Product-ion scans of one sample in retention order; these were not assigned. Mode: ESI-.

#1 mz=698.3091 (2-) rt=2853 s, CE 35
285.0671:20 290.0158:22 345.1112:32 349.1127:50 370.0093:24 373.9416:21 438.1124:18 439.0434:17 481.2937:19 482.0986:45 483.0820:40 483.9844:21 504.0208:21 593.8729:32 619.3519:16 637.3116:30 638.1254:45 641.0527:18 653.6306:32 654.6544:16 655.4352:30 659.0105:17 674.3937:74 675.3022:100 677.2587:36 679.8112:97 680.5128:18 1350.6121:21

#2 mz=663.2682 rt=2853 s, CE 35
273.1888:2 317.2948:2 319.2105:2 335.2323:14 545.3207:4 569.3262:5 570.4048:3 587.3713:64 588.4279:25 613.3554:4 631.3273:100 632.2681:36 645.2858:8 646.2852:2

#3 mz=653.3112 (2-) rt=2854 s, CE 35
551.3430:5 572.4169:2 623.3965:30 632.3918:100 941.6238:3 1103.5985:4

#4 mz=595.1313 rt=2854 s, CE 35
172.8665:3 197.0624:6 223.1581:3 265.1639:4 291.0817:3 327.0787:11 353.1957:4 371.0631:100 379.1363:3 389.1395:9 397.0521:16 432.0675:2 576.8767:5

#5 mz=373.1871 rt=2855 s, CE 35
101.0083:2 113.0049:79 114.8957:9 116.9240:3 119.0339:100 125.0305:17 131.0139:54 142.9100:81 148.8736:24 160.9598:54 175.1354:5 178.9482:66 193.1080:68 211.2402:6 337.2714:2 355.2718:6 358.3290:2

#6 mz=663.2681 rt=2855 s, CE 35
319.3077:3 335.2681:11 545.3924:4 569.4549:5 570.3702:3 587.3972:64 588.3696:24 613.3414:4 631.2992:100 632.2826:34 645.2444:8 646.2905:3

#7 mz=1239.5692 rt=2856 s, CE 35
417.3979:2 649.2059:11 691.4393:4 783.1382:4 828.9491:4 967.1351:3 981.3845:2 1023.1875:5 1027.0543:2 1041.2573:8 1045.2268:13 1133.8898:2 1179.2061:31 1207.8767:2 1217.3010:2 1221.2117:100

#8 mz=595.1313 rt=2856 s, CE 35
191.1360:3 197.0221:5 223.1126:4 265.1443:5 327.1421:8 353.2369:2 371.1473:100 389.0940:7 397.1282:14 550.3051:2 577.0323:5

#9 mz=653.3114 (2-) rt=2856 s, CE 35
551.3420:4 623.3889:27 632.4662:100 941.6682:3 1103.5804:4 1247.4830:3

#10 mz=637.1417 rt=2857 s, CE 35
197.0376:16 204.9328:3 214.9428:3 223.1394:55 237.2328:4 247.2360:4 265.1616:20 291.1521:15 309.0470:15 353.1462:9 369.0213:3 370.9587:7 379.1458:6 395.0022:8 412.9799:34 431.0601:13 439.0504:81 456.9968:2 532.8848:4 577.0202:100 592.2410:2

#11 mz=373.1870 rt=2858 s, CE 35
112.9856:100 118.9742:93 125.0314:12 130.9745:34 142.9710:87 148.9061:18 160.9937:33 178.9347:79 193.1353:63 211.1938:11 355.0732:4

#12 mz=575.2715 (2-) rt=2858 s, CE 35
552.3626:100 943.5660:4

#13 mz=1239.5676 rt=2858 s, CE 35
649.2046:6 691.1451:6 695.4588:2 825.5540:2 829.3438:3 1013.1182:2 1027.0107:3 1041.0634:12 1045.0928:8 1059.6982:3 1179.2058:11 1195.7131:2 1221.1406:100

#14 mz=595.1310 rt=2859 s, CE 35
172.8956:3 196.9870:7 223.0214:5 265.0187:5 291.1734:5 327.1111:11 353.0179:5 371.1904:100 389.1859:10 397.1147:18 451.1006:2 576.6301:4

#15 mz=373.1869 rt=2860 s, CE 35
112.8792:91 118.9622:100 125.0324:4 130.9509:60 133.1601:2 142.9420:82 148.8550:31 160.9751:61 179.0016:82 193.2065:41 211.1925:6 313.3641:2 329.3437:2 336.9795:6 338.9351:6 358.0360:3

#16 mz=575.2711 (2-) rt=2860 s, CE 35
552.3609:100 943.5945:4

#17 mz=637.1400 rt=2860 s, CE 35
197.0072:16 204.9661:3 207.9763:3 214.7758:3 223.0062:49 237.1389:4 247.1252:3 263.1543:3 265.2018:22 291.0765:18 309.1298:8 327.0626:4 335.0977:6 353.1221:7 369.0958:4 371.1508:8 379.2454:2 394.9930:6 412.9557:32 431.1434:9 438.9407:71 457.1153:3 532.8105:4 577.0040:100 593.1232:2 618.3266:3

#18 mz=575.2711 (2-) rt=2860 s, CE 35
552.3905:100 943.4733:2

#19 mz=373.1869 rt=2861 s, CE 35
112.9663:88 114.0577:4 118.9480:100 119.8594:12 124.9977:12 130.8279:38 143.0156:74 143.9877:8 149.0065:17 150.1208:3 160.9154:36 161.9551:4 179.0733:58 180.1617:4 193.2095:46 211.1157:7 355.1567:3

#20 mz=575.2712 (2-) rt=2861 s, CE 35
552.3384:100 943.5176:4

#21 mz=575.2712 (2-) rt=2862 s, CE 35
552.3693:100 943.5686:3

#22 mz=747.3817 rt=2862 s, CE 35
373.2448:100

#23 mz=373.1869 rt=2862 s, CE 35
112.9658:91 114.0825:3 114.9843:4 118.9421:100 125.0546:17 130.9418:42 142.9500:88 144.0222:3 148.9411:21 161.0039:39 162.1370:2 178.9337:81 180.0671:2 193.0924:56 194.1057:5 211.1097:4

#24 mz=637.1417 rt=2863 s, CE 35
197.0774:27 204.9627:2 215.1479:3 223.1448:40 232.1635:2 237.1305:3 247.2037:5 263.1862:2 265.1343:25 291.1647:24 309.0657:9 334.9969:5 353.0695:6 368.9684:8 371.0513:12 379.0892:2 394.8912:11 412.9507:39 431.1349:10 438.9850:74 456.9706:5 533.0130:4 576.9752:100 617.4893:4 618.3425:4

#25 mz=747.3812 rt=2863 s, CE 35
373.3307:100

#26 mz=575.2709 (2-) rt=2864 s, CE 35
552.3442:100 943.5058:3

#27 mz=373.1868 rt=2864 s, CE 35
112.9544:93 113.9837:12 118.9877:100 119.9050:6 124.9111:11 130.9326:40 142.9429:83 144.0315:3 148.9167:16 160.0648:3 160.9668:39 162.0228:2 178.2279:5 178.9295:55 180.0023:2 193.0924:54 194.0446:17 211.0950:5 212.2643:3

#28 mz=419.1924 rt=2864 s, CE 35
147.9667:11 149.0412:5 153.1158:27 159.0118:10 165.8983:16 181.0477:36 227.1002:22 237.0668:27 239.2933:18 257.2841:31 275.0453:23 288.3255:7 304.9685:9 307.9720:7 330.1025:9 341.1582:22 347.8490:10 357.2256:39 359.2671:9 373.3423:37 375.1249:38 383.0640:15 388.2868:9 389.2371:6 401.3836:100 405.3467:13

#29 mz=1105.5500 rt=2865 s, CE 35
473.4161:11 569.1655:4 587.4552:9 605.3881:21 631.4841:13 673.6343:2 687.6036:2 701.5708:4 719.4459:11 749.5891:3 762.3890:3 763.4471:31 767.5475:11 849.5958:7 881.4316:11 899.6171:6 925.5439:100 943.4674:13 1043.3660:10 1085.8064:3 1087.7422:8

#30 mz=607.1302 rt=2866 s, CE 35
193.1223:26 197.0834:14 214.9413:5 217.2364:2 222.9962:2 237.1028:3 261.1583:8 265.0827:14 309.0279:9 353.1564:4 365.1092:3 369.0923:3 371.0867:4 408.9765:63 413.0860:33 431.0966:4 439.0673:3 503.1235:3 546.9301:100

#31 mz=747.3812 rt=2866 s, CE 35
373.2820:100

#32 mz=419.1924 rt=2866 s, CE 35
181.0459:55 233.2460:11 237.2542:7 257.1745:41 275.0901:24 283.1744:20 287.0680:5 299.0813:49 301.8455:5 303.3716:38 306.0665:24 309.3578:50 337.8458:7 346.7669:12 354.2530:13 356.9836:21 359.1797:16 375.2438:10 376.3583:17 377.2677:16 383.3673:42 387.3032:7 391.9684:13 401.3590:100 404.0500:32

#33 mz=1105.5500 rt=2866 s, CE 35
455.5091:3 473.4982:8 555.5140:3 569.3872:4 587.4493:6 605.6055:15 631.5192:9 687.3932:5 719.5099:19 737.3401:4 749.5346:4 763.3528:30 767.5646:14 835.4030:2 849.4280:10 881.5520:13 899.6018:7 925.4764:100 943.6410:14 1043.5710:12 1061.5862:2 1087.4431:5

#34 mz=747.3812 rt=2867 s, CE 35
317.2739:2 331.9932:2 373.2061:100 374.2042:94 476.3997:4 480.2966:4 526.3088:11 629.3632:2 633.6135:2 647.0675:3 651.1860:2 666.3636:3 673.9464:6 704.2997:3 718.3345:4 719.8442:6 726.2509:2 727.3079:10 730.4131:33

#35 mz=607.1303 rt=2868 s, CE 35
193.1313:24 197.1197:12 215.0046:5 217.2038:3 223.2097:2 237.0627:4 261.0942:6 265.1748:16 309.0803:11 349.2070:3 353.1008:7 365.0921:4 369.0414:3 371.1500:6 409.0920:67 413.0559:28 431.1226:5 438.9208:3 503.1758:4 547.0259:100

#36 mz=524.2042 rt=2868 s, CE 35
430.2927:4 448.2947:19 474.1912:2 492.2284:100 506.2264:2

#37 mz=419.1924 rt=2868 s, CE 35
122.8831:10 126.0000:12 181.0774:7 188.8306:6 257.0774:14 275.0493:8 298.9196:10 308.3702:90 329.0974:8 338.2311:21 339.2006:15 349.4230:7 364.1649:28 373.3389:63 377.3275:15 388.9232:22 399.4724:8 401.3103:100 404.2955:36

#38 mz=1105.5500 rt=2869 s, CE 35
453.4305:3 473.5509:9 541.6884:2 543.5049:3 555.2755:2 569.3853:3 587.4301:8 605.4945:25 631.4817:10 673.5305:3 687.5504:6 719.4786:19 737.5427:6 763.3613:31 767.5700:10 835.3107:3 849.5272:5 881.5011:14 899.5861:8 907.4163:3 925.5476:100 943.5479:21 1043.5530:6 1061.6820:3 1087.0951:2 1087.7416:3

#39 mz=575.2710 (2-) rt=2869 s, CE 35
552.4890:100 943.5842:2

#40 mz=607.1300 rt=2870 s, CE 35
192.9846:24 197.0403:12 214.9808:5 217.1330:4 223.0714:2 237.1752:4 261.1578:8 265.0863:16 309.0213:8 349.2298:3 353.1848:6 365.0661:5 369.0188:3 371.1598:6 409.0198:65 413.0368:28 431.0894:3 439.0873:4 502.8724:4 546.4722:8 547.1011:100

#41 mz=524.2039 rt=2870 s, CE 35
385.2654:2 430.3926:3 448.2918:19 492.1996:100 506.2375:3

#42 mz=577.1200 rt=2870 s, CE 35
193.0923:3 217.1361:2 261.0978:4 340.9962:2 383.1122:15 401.0734:3 408.9426:6 415.1973:2 473.0292:3 517.0673:33 553.4316:100

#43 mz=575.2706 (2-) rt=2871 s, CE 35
552.5336:100 943.5781:2

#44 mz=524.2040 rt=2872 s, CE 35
385.2379:2 430.3953:4 448.3478:19 492.2280:100 506.1906:3

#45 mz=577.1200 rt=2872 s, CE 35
166.9479:4 193.0875:4 214.9767:3 217.1018:2 235.1318:3 261.1321:7 382.9857:20 401.0574:2 409.0178:6 473.0105:3 517.0854:49 553.2508:100 553.9161:16

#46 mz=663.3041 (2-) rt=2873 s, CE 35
335.1390:5 339.2782:3 587.3683:21 631.2509:37 640.3424:100 645.2661:3

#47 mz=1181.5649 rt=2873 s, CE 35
677.7246:21 770.7232:27 885.3160:69 926.7015:21 930.5846:86 986.6418:15 987.6359:16 1077.6127:31 1081.0754:75 1083.2725:82 1105.2227:25 1119.4121:100 1136.4167:62 1146.7185:27 1160.7656:16 1167.0820:18

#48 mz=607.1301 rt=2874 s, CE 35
193.1253:23 197.0961:12 215.0529:5 237.2768:2 261.1544:9 265.1529:15 308.9912:9 349.1295:4 353.0421:6 365.0989:5 371.1568:4 383.0488:3 408.9835:74 413.0480:32 431.1782:5 438.9161:5 502.9138:4 546.9560:100

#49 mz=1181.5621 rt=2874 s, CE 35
749.7199:31 782.6743:22 808.1627:12 821.4180:11 909.0762:6 928.5118:13 947.6588:32 1018.2401:11 1019.5790:8 1059.3892:7 1061.7738:7 1076.6626:6 1093.5166:8 1105.6782:100 1138.7214:5 1149.6411:38 1150.5427:24 1160.4008:15 1162.4966:74 1163.2916:7 1167.6497:3

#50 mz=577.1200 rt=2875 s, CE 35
166.9739:7 192.9940:10 202.1077:2 214.9474:3 217.1340:6 233.1534:2 235.1412:3 261.1783:13 339.0899:2 341.0483:5 349.2101:3 383.1121:41 401.1766:4 409.0736:12 473.0094:7 516.9948:87 553.3986:100

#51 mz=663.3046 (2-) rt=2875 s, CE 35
335.1099:4 339.2847:5 587.3433:16 631.2676:24 640.3312:100 641.4462:4 1119.4896:2

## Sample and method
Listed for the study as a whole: food metagenome, blank sample
Acquired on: LTQ-FT (Thermo Fisher Scientific)
This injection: food: Tofu; organism: food metagenome
Data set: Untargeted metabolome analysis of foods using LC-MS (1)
